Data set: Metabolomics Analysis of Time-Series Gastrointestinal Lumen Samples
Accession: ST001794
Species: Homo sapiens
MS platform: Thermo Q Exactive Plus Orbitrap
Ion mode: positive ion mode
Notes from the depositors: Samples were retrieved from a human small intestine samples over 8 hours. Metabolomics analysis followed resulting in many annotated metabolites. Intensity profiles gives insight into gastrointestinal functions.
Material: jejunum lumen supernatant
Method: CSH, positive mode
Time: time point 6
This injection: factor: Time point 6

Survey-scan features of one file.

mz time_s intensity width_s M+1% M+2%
720.5561 298 8.3e4 2 - -
217.0987 298 8.3e4 10 - -
336.2522 298 1.4e5 10 - -
754.5389 298 1.2e5 5 - -
260.1523 298 8.4e4 23 - -
419.3172 298 8.2e4 5 - -
422.3281 299 1.6e5 5 - -
602.8618 299 1.0e5 5 - -
626.4835 299 1.4e5 4 - -
398.8991 299 1.3e5 10 - -
574.4829 299 1.1e5 3 - -
142.1596 299 1.1e5 5 - -
546.8330 299 8.9e4 2 - -
603.4078 300 3.1e5 4 37 -
598.4523 300 1.9e5 4 - -
469.3309 300 9.5e4 3 - -
252.0467 300 1.5e5 7 - -
158.0198 300 1.0e5 7 - -
362.9277 301 5.2e5 45 - -
424.8982 301 2.0e5 44 - -
196.1607 301 1.5e5 28 - -
258.1508 301 1.2e5 8 - -
480.8425 301 8.3e4 3 - -
430.9153 301 4.8e5 44 - -
472.9039 301 2.8e5 44 - -
196.1802 301 1.6e5 4 - -
1231.7478 301 1.4e5 3 96 -
557.4199 301 1.0e5 3 - -
214.1163 301 9.7e4 5 - -
334.2366 301 9.7e4 12 - -
622.5431 301 8.8e4 3 - -
157.9908 301 8.2e4 13 - -
535.4378 302 2.7e5 3 36 -
1215.7724 302 1.3e5 4 99 -
580.4959 302 1.2e5 3 - -
422.8838 302 1.1e5 7 - -
198.1340 302 9.4e4 4 - -
804.5531 302 2.3e5 4 36 -
540.8915 302 2.3e5 44 - -
346.8823 302 1.6e5 6 - -
172.1339 302 1.0e5 9 - -
872.5427 302 8.7e4 2 - -
705.5930 303 1.5e5 4 - -
532.4722 303 1.4e5 4 52 -
510.4901 303 1.3e5 3 - -
197.1682 303 8.4e4 11 - -
302.1416 303 8.7e4 3 - -
418.3696 304 4.2e5 4 33 -
463.4277 304 2.1e5 4 42 -
415.2740 304 2.0e5 9 - -
430.2452 304 1.7e5 7 - -
214.1134 304 1.6e5 9 - -
200.9530 304 8.9e4 2 - -
530.8626 304 1.2e5 3 - -
808.5888 305 1.7e5 3 58 -
196.1620 305 1.4e5 16 - -
173.0792 305 1.1e5 3 - -
284.9115 305 9.6e4 2 - -
214.1095 305 2.4e5 10 - -
196.1809 305 1.8e5 4 - -
213.2280 305 1.8e5 2 - -
198.1968 305 1.4e5 3 - -
158.0354 305 1.2e5 3 - -
196.2203 305 1.0e5 13 - -
213.2331 305 1.1e5 2 - -
214.0679 306 1.9e5 3 - -
214.1218 306 1.1e5 8 - -
197.1682 306 9.4e4 8 - -
944.5425 306 9.5e4 6 - -
196.1567 306 8.9e4 5 - -
804.5532 307 2.0e5 6 - -
836.5429 307 1.1e5 6 121 -
800.5388 307 1.1e5 4 - -
209.2020 307 1.2e5 6 - -
720.5594 307 1.2e5 4 - -
848.5418 308 3.9e5 5 61 -
841.5576 308 2.6e5 5 98 -
1477.1565 308 2.3e5 2 - -
768.5560 308 1.8e5 5 134 -
214.0621 308 1.6e5 6 - -
876.0524 308 1.6e5 4 142 -
796.5280 308 1.6e5 4 - -
816.6263 308 1.5e5 3 - -
189.6449 308 1.5e5 4 - -
729.0858 308 1.5e5 4 - -
1475.1575 308 1.3e5 2 - -
1152.3542 308 1.3e5 2 - -
1434.1780 308 5.5e5 3 82 43
179.6457 308 4.7e5 4 - -
1131.8616 308 4.7e5 3 131 -
797.5343 308 3.7e5 6 56 51
179.6508 308 3.0e5 4 - -
1165.8581 308 2.5e5 2 92 -
717.9413 308 2.4e5 4 - -
189.6395 308 2.4e5 3 - -
184.8904 308 2.4e5 4 - -
1456.6632 308 2.0e5 1 - -
1524.1497 308 1.9e5 3 87 -
1126.8484 308 1.8e5 3 187 -
1161.8436 308 1.7e5 2 - -
1128.8547 308 1.5e5 2 - -
805.0556 308 1.5e5 4 - -
875.5514 309 5.1e5 6 44 -
773.5698 309 5.1e5 4 88 -
1118.3586 309 2.9e5 3 150 -
943.5388 309 2.0e5 6 - -
824.5529 309 1.6e5 3 - -
184.8955 309 1.4e5 4 - -
839.0504 309 1.4e5 3 - -
801.5460 309 9.3e4 6 - -
232.1150 309 9.3e4 46 - -
802.5493 309 2.6e5 5 - -
870.5365 309 2.3e5 4 - -
770.5606 309 2.0e5 5 86 -
1200.3515 309 1.5e5 3 - -
775.6458 309 1.3e5 3 - -
350.2950 309 1.3e5 3 - -
808.0650 310 3.5e5 5 - -
159.0272 310 1.3e5 17 - -
142.0044 311 3.8e5 21 - -
130.1618 311 1.0e5 10 - -
865.5217 311 1.6e5 2 - -
158.0353 311 1.1e5 21 - -
214.1443 311 3.8e5 5 - -
449.3392 311 2.4e5 9 24 -
413.3793 312 1.2e5 3 - -
198.1775 312 2.8e5 25 - -
135.1021 313 5.4e5 12 - -
436.3285 313 1.5e5 7 - -
720.5566 313 9.4e4 5 - -
239.1496 313 9.5e4 4 - -
214.1128 314 1.2e5 5 - -
234.1159 314 8.1e4 11 - -
214.1062 314 4.8e5 6 - -
694.4987 314 4.2e5 4 51 -
708.5142 314 3.4e5 4 52 -
652.4524 314 2.8e5 3 58 -
629.3754 314 1.6e5 3 28 -
624.4197 314 1.5e5 3 - -
214.0361 315 4.9e5 3 - -
607.3937 315 2.4e5 3 50 -
673.5456 315 2.1e5 4 23 -
687.5615 315 1.9e5 4 41 -
197.1682 315 1.1e5 6 - -
586.4409 315 2.0e5 4 45 -
509.5060 315 1.3e5 3 - -
631.4988 316 1.6e5 3 - -
215.1058 316 1.1e5 7 - -
160.0316 316 9.0e4 5 - -
243.9426 316 8.6e4 6 - -
130.1617 317 1.2e5 5 - -
414.8701 317 1.1e5 8 - -
225.1969 317 1.6e5 11 - -
164.1370 317 1.1e5 4 - -
874.5573 317 9.7e4 2 39 -
746.5723 318 2.6e5 5 41 -
806.5707 318 2.0e5 3 - -
640.5897 318 1.1e5 2 - -
166.0982 318 9.2e4 2 - -
215.1511 318 9.1e4 17 - -
220.9351 318 2.4e5 19 - -
430.3821 319 2.1e5 4 - -
498.9031 319 1.1e5 3 - -
196.1196 319 1.1e5 13 - -
478.8456 319 8.6e4 11 - -
430.2451 320 2.0e5 11 - -
196.1620 320 1.4e5 18 - -
258.1508 320 1.3e5 12 - -
469.3308 320 1.0e5 11 - -
197.1682 320 9.2e4 5 - -
321.2607 320 8.4e4 7 - -
218.9207 321 2.1e5 17 - -
530.8626 321 1.2e5 3 - -
246.2441 321 8.2e4 7 - -
158.9647 321 2.7e5 18 - -
288.9232 322 5.3e5 19 - -
803.5471 322 2.8e5 16 69 -
172.2066 322 2.2e5 103 - -
211.1944 322 1.2e5 11 - -
546.4878 322 1.1e5 3 - -
284.9113 322 1.1e5 3 - -
142.1596 322 1.0e5 4 - -
215.1058 322 1.0e5 3 - -
198.2383 322 8.6e4 9 - -
283.2756 322 2.1e5 55 - -
466.8869 322 1.7e5 15 - -
214.1246 322 1.0e5 5 - -
524.5059 322 8.4e4 4 - -
810.6025 323 1.2e5 3 - -
159.0272 323 9.9e4 5 - -
140.9978 323 9.2e4 9 - -
462.8749 323 8.4e4 7 - -
488.8744 323 1.9e5 17 - -
217.1057 323 1.8e5 9 - -
214.0640 323 1.3e5 9 - -
598.8503 323 1.3e5 12 - -
173.0792 323 1.2e5 10 - -
448.3518 323 1.0e5 7 - -
352.2473 323 8.7e4 4 - -
227.2076 323 8.4e4 11 - -
318.2417 323 2.1e5 8 - -
278.8944 323 1.9e5 19 - -
456.8582 323 8.8e4 9 - -
252.0467 324 1.9e5 13 - -
214.0679 324 1.6e5 9 - -
158.0198 324 1.3e5 6 - -
158.0634 324 8.5e4 6 - -
676.8662 324 8.5e4 7 - -
352.8990 324 2.9e5 18 - -
608.8791 324 2.1e5 11 - -
336.2522 324 1.4e5 19 - -
196.1188 324 1.1e5 17 - -
360.3250 324 9.6e4 1 - -
214.0307 325 5.5e5 4 - -
320.2574 325 3.3e5 19 - -
420.8866 325 3.0e5 17 - -
304.2623 325 1.1e5 4 - -
220.1686 325 8.4e4 5 - -
396.4216 325 8.2e4 4 - -
540.8914 325 2.3e5 17 - -
140.0688 325 1.9e5 5 - -
334.2366 325 1.4e5 8 - -
719.6038 325 1.3e5 2 - -
524.8456 325 1.1e5 7 - -
339.3465 325 9.6e4 6 - -
381.2995 325 9.5e4 3 - -
353.2678 325 8.5e4 5 - -
141.1392 325 8.5e4 5 - -
214.1511 326 4.3e5 2 - -
294.9401 326 2.2e5 18 - -
534.8744 326 1.5e5 17 - -
213.2292 326 1.4e5 7 - -
214.9573 326 1.4e5 13 - -
164.9307 326 9.8e4 11 - -
183.1945 326 9.3e4 4 - -
460.2713 326 8.3e4 4 - -
239.2256 326 1.6e5 17 - -
198.1965 326 1.3e5 16 - -
422.8833 326 1.2e5 4 - -
356.9108 327 2.9e5 18 - -
225.2101 327 2.8e5 15 - -
214.1096 327 2.6e5 2 - -
124.0874 327 1.2e5 5 - -
342.8701 327 8.6e4 9 - -
228.2335 327 8.1e4 3 - -
718.5971 327 2.9e5 4 - -
772.5883 327 2.5e5 4 58 -
424.8983 327 2.0e5 17 - -
520.4381 327 1.2e5 7 - -
354.8960 327 1.0e5 7 - -
216.9235 328 4.8e5 18 - -
731.6094 328 4.3e5 3 46 -
142.0043 328 3.5e5 5 - -
472.9039 328 2.5e5 18 - -
346.8823 328 1.5e5 5 - -
128.9540 328 1.1e5 2 - -
366.3746 328 1.1e5 3 - -
556.8628 328 1.1e5 5 - -
412.8547 328 9.1e4 3 - -
398.8991 328 1.2e5 6 - -
196.2200 328 9.9e4 11 - -
592.8338 328 9.4e4 4 - -
214.0586 328 9.1e4 5 - -
588.8214 328 8.4e4 3 - -
410.8578 328 1.1e5 10 - -
122.0969 328 1.0e5 4 - -
198.1968 329 1.3e5 4 - -
199.1835 329 1.0e5 11 - -
180.1026 329 1.4e5 7 - -
430.2456 329 1.1e5 2 - -
237.0775 329 1.1e5 5 - -
196.2221 329 1.1e5 19 - -
198.1775 330 2.6e5 8 - -
258.0985 330 2.0e5 37 - -
297.2629 330 1.3e5 6 - -
548.4690 330 1.1e5 6 - -
932.4940 330 1.0e5 2 - -
228.1970 330 9.4e4 10 - -
341.3177 331 2.3e5 14 - -
196.1810 331 1.8e5 21 - -
853.4734 331 1.3e5 4 - -
375.3234 331 1.2e5 2 - -
158.0198 331 1.2e5 7 - -
401.3751 331 9.7e4 9 - -
215.0357 331 8.7e4 21 - -
438.3502 331 3.6e5 19 - -
359.3282 331 2.3e5 6 - -
301.1956 331 2.1e5 17 - -
450.3593 331 1.8e5 8 - -
298.2752 331 1.7e5 5 - -
1182.7809 331 1.5e5 3 - -
460.2705 331 1.1e5 6 - -
214.1253 331 9.6e4 3 - -
300.1458 332 4.0e5 53 - -
350.2553 332 2.6e5 7 - -
1546.0565 332 2.4e5 3 106 50
795.5855 332 2.3e5 2 - -
1182.2808 332 2.3e5 3 - -
294.2440 332 1.9e5 6 - -
214.1129 332 1.9e5 6 - -
196.1598 332 1.7e5 23 - -
138.1282 332 1.4e5 28 - -
857.4862 332 1.2e5 4 - -
302.3065 332 1.1e5 6 - -
310.2388 332 9.6e4 9 - -
1524.0768 332 5.2e5 2 88 42
717.5931 332 4.8e5 3 60 -
144.8814 332 3.3e5 3 - -
192.1395 332 2.7e5 7 - -
824.6409 332 2.5e5 2 - -
1519.1185 332 2.3e5 2 107 -
279.1601 332 2.3e5 27 - -
494.4130 332 2.3e5 16 - -
480.3974 332 2.2e5 33 - -
241.1745 332 2.2e5 28 - -
327.2907 332 2.2e5 2 - -
864.5070 332 2.2e5 4 - -
144.8850 332 2.0e5 3 - -
383.3648 332 1.9e5 3 - -
756.5542 332 1.8e5 3 57 -
1568.0381 332 1.8e5 4 118 -
422.3281 332 1.7e5 13 - -
192.1463 332 1.7e5 3 - -
481.2947 332 1.5e5 2 - -
789.5003 332 1.3e5 5 - -
1193.8095 332 1.2e5 2 - -
780.6391 332 1.2e5 2 - -
192.3921 332 1.2e5 3 - -
145.1324 332 1.2e5 2 - -
385.3804 332 1.0e5 6 - -
1568.5436 332 9.9e4 3 218 -
343.3331 333 3.3e5 8 - -
632.5276 333 1.7e5 2 - -
291.2442 333 1.3e5 3 - -
312.2547 333 1.1e5 3 - -
214.0645 333 9.5e4 6 - -
187.0624 333 3.3e5 66 - -
315.2112 333 1.7e5 8 - -
576.5372 333 1.6e5 3 - -
213.2284 334 1.6e5 5 - -
1181.7787 334 1.5e5 4 - -
214.9578 334 1.5e5 6 - -
419.3539 334 1.3e5 2 - -
660.5588 334 1.2e5 3 - -
172.1338 334 1.0e5 6 - -
198.1348 334 9.9e4 5 - -
371.3170 334 1.7e5 27 - -
180.1025 334 1.5e5 2 - -
863.5033 335 4.3e5 6 - -
1221.8343 335 2.0e5 3 - -
1264.8995 335 1.8e5 2 74 -
1278.9142 335 1.6e5 2 - -
344.3369 335 1.1e5 5 - -
497.3981 335 4.4e5 3 25 -
465.3783 335 2.5e5 11 - -
931.4909 335 2.5e5 3 - -
150.0273 335 2.0e5 24 - -
190.1435 335 1.9e5 6 - -
416.3749 335 1.4e5 8 - -
190.3946 335 8.3e4 5 - -
196.1797 335 1.7e5 10 - -
513.3727 336 2.1e5 4 - -
1215.7524 336 3.2e5 4 72 51
190.1488 336 9.8e4 5 - -
798.5438 336 9.5e4 4 - -
256.0473 336 9.0e4 5 - -
186.1858 336 8.7e4 2 - -
918.5455 337 1.3e5 4 - -
840.5288 337 1.1e5 5 - -
850.5578 337 5.5e5 4 46 -
209.2021 338 1.1e5 7 - -
449.3391 338 2.7e5 7 28 -
196.1620 339 1.3e5 12 - -
144.1389 339 8.8e4 4 - -
566.4827 340 3.1e5 4 34 -
214.1095 340 3.1e5 13 - -
227.2073 340 1.0e5 5 - -
152.0712 341 1.3e5 3 - -
198.1962 341 1.3e5 9 - -
199.1813 341 1.0e5 6 - -
422.8834 341 9.9e4 3 - -
140.0687 341 8.2e4 4 - -
220.9351 342 2.5e5 26 - -
563.4693 342 2.5e5 4 42 -
520.5106 342 2.1e5 5 45 -
810.6046 342 1.8e5 5 26 -
398.8992 342 1.5e5 5 - -
608.5272 342 1.4e5 3 - -
186.2224 342 1.1e5 16 - -
243.9425 342 9.8e4 21 - -
650.5742 342 9.3e4 2 - -
214.1164 342 1.5e5 6 - -
492.8859 342 9.1e4 3 - -
576.4776 342 8.4e4 3 - -
136.1054 342 8.1e4 7 - -
214.0611 343 1.1e5 13 - -
180.1601 343 1.1e5 4 - -
585.4514 343 1.0e5 4 - -
522.5993 343 9.2e4 4 - -
158.0197 344 1.0e5 4 - -
